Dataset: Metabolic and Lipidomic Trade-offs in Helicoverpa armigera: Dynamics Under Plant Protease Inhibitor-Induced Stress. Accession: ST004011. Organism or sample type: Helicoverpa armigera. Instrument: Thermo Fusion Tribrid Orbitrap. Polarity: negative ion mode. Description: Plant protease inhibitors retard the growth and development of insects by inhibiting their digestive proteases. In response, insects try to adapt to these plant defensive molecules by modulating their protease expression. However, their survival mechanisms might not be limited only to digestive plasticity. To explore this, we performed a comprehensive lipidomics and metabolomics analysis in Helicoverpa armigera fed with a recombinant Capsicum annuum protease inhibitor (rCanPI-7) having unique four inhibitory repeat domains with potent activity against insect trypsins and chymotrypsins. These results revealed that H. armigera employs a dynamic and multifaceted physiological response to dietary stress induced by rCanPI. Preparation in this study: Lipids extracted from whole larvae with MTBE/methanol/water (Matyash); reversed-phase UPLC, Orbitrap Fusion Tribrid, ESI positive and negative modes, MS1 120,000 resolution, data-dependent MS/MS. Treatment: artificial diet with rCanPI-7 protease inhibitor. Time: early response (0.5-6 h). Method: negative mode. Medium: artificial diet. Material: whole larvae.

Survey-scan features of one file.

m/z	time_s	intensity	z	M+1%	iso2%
429.1502	845	1.3e4	-	-	-
296.2310	845	1.1e4	-	-	-
768.7085	847	1.9e4	1	52	-
736.6819	847	1.3e4	-	-	-
371.9006	847	1.3e4	-	-	-
439.8880	847	1.2e4	-	-	-
522.9141	849	2.0e4	-	-	-
725.6853	849	9.8e3	-	-	-
360.9738	849	9.3e3	-	-	-
308.9159	849	6.7e4	-	-	-
338.1971	849	5.6e4	1	29	-
361.1630	849	4.7e4	-	-	-
367.9062	849	2.4e4	-	-	-
299.9189	849	1.7e4	-	-	-
253.1443	849	1.6e4	-	-	-
783.7081	849	1.3e4	-	-	-
595.8584	849	1.3e4	-	-	-
230.8997	849	1.2e4	-	-	-
530.9457	849	1.0e4	-	-	-
286.8612	849	9.9e3	-	-	-
462.9584	849	9.6e3	-	-	-
580.8650	851	5.2e4	1	11	-
636.8272	851	4.6e4	-	-	-
558.8107	851	1.9e4	-	-	-
409.3108	851	1.8e4	1	32	-
590.9018	851	1.8e4	-	-	-
579.8720	851	1.8e4	-	-	-
1132.6797	851	1.7e4	1	57	-
422.8361	851	1.4e4	-	-	-
424.8330	851	1.2e4	-	-	-
458.8676	851	1.2e4	-	-	-
863.6795	851	9.8e3	1	81	-
432.8647	853	7.3e4	1	5	61
376.9032	853	7.0e4	1	8	-
512.8777	853	6.8e4	1	9	-
500.8522	853	6.7e4	1	8	65
364.8773	853	4.8e4	-	-	-
570.8365	853	3.7e4	-	-	-
298.8870	853	3.4e4	-	-	-
401.9250	853	3.3e4	-	-	-
459.8837	853	1.9e4	-	-	-
265.9504	853	1.8e4	-	-	-
435.8935	853	1.6e4	-	-	-
490.8234	853	1.5e4	-	-	-
626.7983	853	1.3e4	-	-	-
288.8583	853	1.2e4	-	-	-
394.9708	853	1.1e4	-	-	-
503.8808	853	9.5e3	-	-	-
1020.8351	853	9.3e3	-	-	-
296.8900	854	5.4e4	-	-	-
240.9285	854	3.6e4	-	-	-
366.8744	854	3.3e4	-	-	-
333.9378	854	3.1e4	-	-	-
391.8963	854	2.0e4	-	-	-
228.9026	854	1.9e4	-	-	-
738.6980	854	1.5e4	1	38	-
492.8203	854	1.5e4	-	-	-
782.7239	854	1.1e4	-	-	-
750.6972	856	1.1e4	-	-	-
257.0517	859	2.7e4	1	11	-
891.7119	863	1.8e4	-	-	-
892.7154	865	1.3e4	-	-	-
303.0572	868	1.7e4	-	-	-
848.7715	868	9.4e3	-	-	-
874.7874	868	9.3e3	1	49	-
345.1041	869	3.1e4	-	-	-
811.7404	869	9.2e3	1	49	-
376.9037	870	1.2e4	-	-	-
520.9104	870	4.6e4	1	12	-
374.9066	870	3.4e4	-	-	-
442.8942	870	3.2e4	-	-	-
588.8980	870	1.6e4	-	-	-
444.8912	870	1.1e4	-	-	-
510.8815	871	1.5e4	-	-	-
378.9185	871	9.5e3	-	-	-
240.9288	871	9.5e3	-	-	-
919.7434	879	4.0e4	-	-	-
742.5400	880	1.3e4	-	-	-
920.7467	881	2.4e4	-	-	-
714.5085	882	9.8e3	1	30	-
933.7591	884	1.8e4	1	59	-
299.9192	886	9.3e3	-	-	-
961.7904	898	2.8e4	1	66	27
931.7798	898	1.8e4	-	-	-
932.7830	901	1.1e4	1	48	-
888.6705	902	2.0e4	1	74	22
989.8215	909	3.5e4	1	76	-
960.8142	910	1.4e4	-	-	-
959.8109	912	2.0e4	-	-	-
1003.8371	918	6.3e4	1	63	28
261.1346	918	1.1e4	-	-	-
1018.8561	919	1.2e4	-	-	-
1017.8526	923	1.9e4	-	-	-
987.8419	925	9.5e3	-	-	-
299.0988	929	4.4e4	-	-	-
326.9842	931	1.4e4	-	-	-
339.2005	932	2.0e4	-	-	-
1031.8685	933	1.5e4	1	60	32
914.6861	933	5.5e4	1	55	22
983.6770	935	1.0e4	1	41	-
341.1459	936	1.3e4	-	-	-
268.9832	936	1.2e4	-	-	-
338.1976	944	5.6e4	-	-	-
982.6735	947	1.7e4	-	-	-
230.9001	949	1.9e4	-	-	-
367.0519	949	1.2e4	-	-	-
473.2832	949	1.1e4	-	-	-
323.9096	951	2.2e4	-	-	-
490.8245	952	3.8e4	-	-	-
288.8589	952	1.8e4	-	-	-
368.8722	952	1.3e4	-	-	-
393.8942	952	1.1e4	-	-	-
361.1636	954	4.9e4	-	-	-
503.8539	954	9.2e3	-	-	-
381.8684	955	9.4e3	-	-	-
364.8781	957	8.4e4	-	-	-
391.8972	957	2.7e4	-	-	-
356.8464	959	1.5e4	-	-	-
444.8981	959	1.0e4	-	-	-
296.8906	961	7.6e4	-	-	-
366.8751	963	5.8e4	-	-	-
357.0935	963	1.0e4	-	-	-
354.8493	964	1.6e4	-	-	-
429.1511	966	2.0e4	-	-	-
312.9731	966	9.4e3	-	-	-
228.9031	968	2.8e4	-	-	-
286.8618	968	1.6e4	-	-	-
434.8627	970	7.9e4	-	-	-
424.8340	970	2.4e4	-	-	-
315.2543	970	9.9e3	-	-	-
409.3117	972	2.4e4	-	-	-
640.8223	972	1.8e4	-	-	-
390.8811	972	1.0e4	-	-	-
516.8272	972	1.0e4	-	-	-
643.8522	972	9.2e3	-	-	-
694.7875	973	5.2e4	1	13	-
492.8215	973	3.8e4	-	-	-
325.1847	973	2.4e4	-	-	-
550.7803	973	1.6e4	-	-	-
342.9696	973	1.5e4	-	-	-
394.9716	973	1.4e4	-	-	-
827.5657	973	1.3e4	-	-	-
362.1669	973	1.1e4	-	-	-
459.8848	975	3.5e4	-	-	-
898.7503	975	2.8e4	-	-	-
311.1691	975	2.2e4	-	-	-
754.7431	975	1.8e4	-	-	-
888.7213	975	9.5e3	-	-	-
377.0862	977	2.2e4	-	-	-
582.5307	977	1.7e4	-	-	-
571.8416	977	1.2e4	-	-	-
762.7750	979	4.1e4	-	-	-
530.9470	979	1.7e4	-	-	-
482.7927	979	1.1e4	-	-	-
958.7057	979	1.0e4	-	-	-
830.7627	980	3.3e4	-	-	-
900.7473	980	2.7e4	-	-	-
422.8370	980	2.6e4	-	-	-
314.2421	980	1.4e4	-	-	-
842.7885	982	5.8e4	-	-	-
240.9290	982	5.0e4	-	-	-
491.3602	982	2.3e4	-	-	-
311.2021	982	1.5e4	-	-	-
298.8876	984	4.6e4	-	-	-
764.7720	984	4.1e4	-	-	-
663.8477	984	3.1e4	-	-	-
610.5621	984	2.4e4	-	-	-
265.1483	984	2.2e4	-	-	-
968.7346	984	2.0e4	-	-	-
1170.0108	984	1.5e4	1	92	-
1036.7225	984	1.4e4	-	-	-
776.7977	984	1.4e4	-	-	-
639.8289	984	1.3e4	-	-	-
834.7566	984	1.3e4	-	-	-
752.7461	984	1.3e4	-	-	-
628.7968	986	5.3e4	-	-	-
558.8121	986	4.9e4	-	-	-
513.8823	986	1.7e4	-	-	-
708.8101	986	1.6e4	-	-	-
517.8433	986	1.5e4	-	-	-
548.7835	986	1.2e4	-	-	-
633.1142	986	1.1e4	-	-	-
856.7649	986	9.4e3	-	-	-
367.2444	986	9.3e3	-	-	-
686.7557	988	1.9e4	-	-	-
307.9228	988	1.5e4	-	-	-
788.7777	988	9.6e3	-	-	-
840.7914	989	7.9e4	-	-	-
579.8736	989	5.6e4	-	-	-
562.8058	989	1.5e4	-	-	-
445.8952	989	1.5e4	-	-	-
822.7309	989	1.4e4	-	-	-
449.8558	989	1.2e4	-	-	-
300.8847	989	9.5e3	-	-	-
609.5587	991	5.3e4	-	-	-
560.8091	991	4.5e4	-	-	-
966.7377	991	1.7e4	-	-	-
618.7679	991	1.7e4	-	-	-
299.2594	991	1.5e4	-	-	-
494.8184	991	1.2e4	-	-	-
1102.7133	991	9.3e3	-	-	-
696.7844	993	5.1e4	-	-	-
910.7762	993	4.2e4	-	-	-
616.7709	993	1.6e4	-	-	-
478.9453	993	1.5e4	-	-	-
603.8337	993	1.3e4	-	-	-
1034.7255	993	1.2e4	-	-	-
328.1688	993	1.2e4	-	-	-
831.5966	993	1.1e4	-	-	-
787.3123	995	1.3e4	-	-	-
766.7689	995	1.3e4	-	-	-
620.7651	995	1.2e4	-	-	-
774.8008	997	7.7e4	-	-	-
626.7998	997	5.4e4	-	-	-
379.2691	997	3.7e4	-	-	-
572.8343	997	1.9e4	-	-	-
670.8227	997	1.6e4	-	-	-
585.8313	997	1.4e4	-	-	-
1012.7570	997	9.8e3	-	-	-
255.1604	997	9.6e3	-	-	-
684.7585	998	1.5e4	-	-	-
700.8006	998	1.1e4	-	-	-
908.7791	1000	6.0e4	-	-	-
420.2509	1000	1.2e4	-	-	-
637.5903	1002	2.1e4	1	44	-
318.9476	1002	1.7e4	-	-	-
461.8817	1002	1.3e4	-	-	-
596.8410	1002	1.2e4	-	-	-
571.4985	1002	1.2e4	-	-	-
1198.0426	1002	1.1e4	1	97	-
890.7183	1004	1.3e4	-	-	-
721.8068	1004	1.1e4	-	-	-
581.5273	1006	4.4e4	-	-	-
614.9207	1006	1.6e4	-	-	-
497.1389	1006	1.6e4	-	-	-
501.8570	1006	1.1e4	-	-	-
1147.7331	1006	1.0e4	-	-	-
536.9034	1006	9.3e3	-	-	-
377.2733	1007	5.8e4	1	21	-
916.7030	1007	2.5e4	1	68	-
671.8212	1007	1.8e4	1	53	-
462.9595	1007	1.6e4	-	-	-
799.8238	1007	1.5e4	-	-	-
768.7879	1007	1.2e4	-	-	-
527.8723	1009	3.8e4	-	-	-
832.7598	1009	3.2e4	-	-	-
731.8359	1009	2.6e4	-	-	-
809.8530	1009	2.1e4	-	-	-
935.7996	1009	1.5e4	-	-	-
718.3260	1009	1.1e4	-	-	-
602.8352	1009	9.9e3	-	-	-
698.8750	1009	9.3e3	-	-	-
595.8599	1011	3.8e4	-	-	-
739.8089	1011	2.1e4	-	-	-
630.7936	1011	1.9e4	-	-	-
436.8597	1011	1.4e4	-	-	-
820.7341	1011	1.4e4	-	-	-
584.8151	1011	1.1e4	-	-	-
1181.7295	1011	1.0e4	-	-	-
698.7811	1013	1.8e4	-	-	-
546.9332	1013	1.5e4	-	-	-
597.8567	1013	1.3e4	-	-	-
665.8447	1013	1.1e4	-	-	-
1041.7394	1013	1.0e4	-	-	-
779.8156	1014	1.1e4	-	-	-
544.8766	1014	9.8e3	-	-	-
723.8041	1014	9.2e3	-	-	-
469.9135	1016	7.6e4	-	-	-
265.9510	1016	2.7e4	-	-	-
375.9104	1016	2.2e4	-	-	-
581.8700	1016	2.2e4	-	-	-
608.8479	1016	2.2e4	-	-	-
806.7983	1016	1.4e4	-	-	-
870.7698	1016	1.2e4	-	-	-
992.8092	1016	1.0e4	-	-	-
690.3455	1016	9.6e3	-	-	-
855.2995	1016	9.4e3	-	-	-
978.7638	1018	3.2e4	-	-	-
652.8026	1018	1.2e4	-	-	-
717.8450	1020	1.4e4	-	-	-
554.9087	1020	9.7e3	-	-	-
867.8115	1022	1.5e4	-	-	-
1104.7096	1022	1.1e4	-	-	-
773.8050	1023	3.0e4	-	-	-
744.8235	1023	2.9e4	-	-	-
977.7661	1023	2.0e4	-	-	-
599.5306	1023	1.3e4	-	-	-
565.1265	1023	1.3e4	-	-	-
893.3092	1023	1.2e4	-	-	-
1051.7665	1023	1.0e4	-	-	-
401.9260	1025	6.0e4	-	-	-
333.9385	1025	5.1e4	-	-	-
1112.7412	1025	1.6e4	-	-	-
740.8079	1025	1.4e4	-	-	-
789.7943	1025	1.2e4	-	-	-
664.8287	1025	1.1e4	-	-	-
574.8543	1025	1.1e4	-	-	-
676.8356	1027	3.1e4	-	-	-
841.7920	1029	2.3e4	-	-	-
807.7966	1029	1.7e4	-	-	-
689.3467	1029	1.5e4	-	-	-
792.3266	1029	1.3e4	-	-	-
632.8129	1029	9.4e3	-	-	-
653.8190	1031	1.5e4	-	-	-
813.8100	1031	1.1e4	-	-	-
962.2957	1031	9.5e3	-	-	-
909.7792	1032	2.2e4	-	-	-
573.8560	1032	1.2e4	-	-	-
820.3072	1032	1.1e4	-	-	-
705.8179	1034	2.7e4	-	-	-
720.7906	1034	1.4e4	-	-	-
647.3594	1034	1.4e4	-	-	-
1114.7389	1034	1.3e4	-	-	-
1010.7612	1034	1.3e4	-	-	-
733.8333	1034	1.1e4	-	-	-
511.8856	1036	4.6e4	-	-	-
410.9575	1036	1.7e4	-	-	-
750.8385	1036	1.1e4	-	-	-
972.7507	1036	1.1e4	-	-	-
631.3878	1036	1.0e4	-	-	-
443.8980	1038	3.6e4	-	-	-
642.8419	1038	3.1e4	-	-	-
811.8124	1038	2.7e4	-	-	-
1046.7514	1038	2.1e4	-	-	-
504.8471	1038	1.8e4	-	-	-
738.8106	1038	1.6e4	-	-	-
734.7944	1038	1.1e4	-	-	-
938.7572	1038	1.1e4	-	-	-
672.8202	1038	9.9e3	-	-	-
647.8602	1040	5.8e4	-	-	-
675.8372	1040	3.2e4	-	-	-
641.8432	1040	3.1e4	-	-	-
875.7841	1040	2.1e4	1	46	-
943.7712	1040	1.9e4	-	-	-
655.3528	1040	1.5e4	1	53	-
1181.7280	1040	1.4e4	-	-	-
691.4661	1040	1.4e4	-	-	-
701.1022	1040	1.3e4	-	-	-
724.3392	1040	1.2e4	-	-	-
666.8069	1040	1.0e4	-	-	-
802.7821	1040	9.9e3	-	-	-
663.4344	1040	9.4e3	-	-	-
707.8168	1041	1.3e4	-	-	-
690.3456	1041	1.1e4	-	-	-
758.3330	1041	1.1e4	-	-	-
362.9382	1041	1.1e4	-	-	-
1063.2779	1041	1.0e4	-	-	-
1142.7207	1041	9.8e3	-	-	-
889.2934	1041	9.8e3	-	-	-
1132.2655	1041	9.4e3	-	-	-
1015.7749	1043	2.4e4	-	-	-
976.7665	1045	4.3e4	-	-	-
649.8575	1045	1.5e4	-	-	-
775.8041	1045	1.4e4	-	-	-
529.8692	1045	1.3e4	-	-	-
945.8280	1045	1.1e4	-	-	-
779.8145	1045	1.1e4	-	-	-
292.9871	1045	1.0e4	-	-	-
710.8297	1047	3.4e4	1	32	-
743.8247	1047	3.1e4	-	-	-
1180.7287	1047	1.7e4	-	-	-
574.8541	1047	1.5e4	-	-	-
942.7735	1047	1.4e4	-	-	-
677.8344	1047	1.3e4	-	-	-
1097.2714	1047	1.0e4	-	-	-
621.3592	1047	9.7e3	-	-	-
261.1347	1047	9.2e3	-	-	-
812.8111	1049	2.7e4	-	-	-
1044.7540	1049	2.5e4	1	71	-
947.7875	1049	2.5e4	-	-	-
607.8493	1049	2.2e4	-	-	-
660.3675	1049	1.7e4	-	-	-
874.7858	1049	1.7e4	-	-	-
682.9082	1049	1.6e4	-	-	-
927.3026	1049	1.5e4	-	-	-
723.3406	1049	1.4e4	-	-	-
723.5363	1049	1.4e4	-	-	-
1182.7273	1049	1.3e4	-	-	-
944.7707	1049	1.2e4	-	-	-
734.9098	1049	1.0e4	-	-	-
709.8309	1050	3.5e4	-	-	-
845.8061	1050	2.6e4	-	-	-
913.7937	1050	2.2e4	-	-	-
1185.7430	1050	2.2e4	-	-	-
666.9224	1050	1.5e4	-	-	-
1147.7341	1050	1.3e4	-	-	-
732.8164	1050	1.2e4	-	-	-
821.3059	1050	9.7e3	-	-	-
680.8516	1052	6.3e4	-	-	-
778.8173	1052	3.3e4	-	-	-
777.8185	1052	3.0e4	-	-	-
981.7810	1052	2.2e4	-	-	-
694.3611	1052	2.1e4	-	-	-
757.3340	1052	1.6e4	-	-	-
749.3407	1052	1.6e4	-	-	-
885.3157	1052	1.5e4	-	-	-
877.8407	1052	1.5e4	-	-	-
750.3394	1052	1.3e4	2	89	-
859.3151	1052	1.3e4	-	-	-
1079.7456	1052	1.3e4	-	-	-
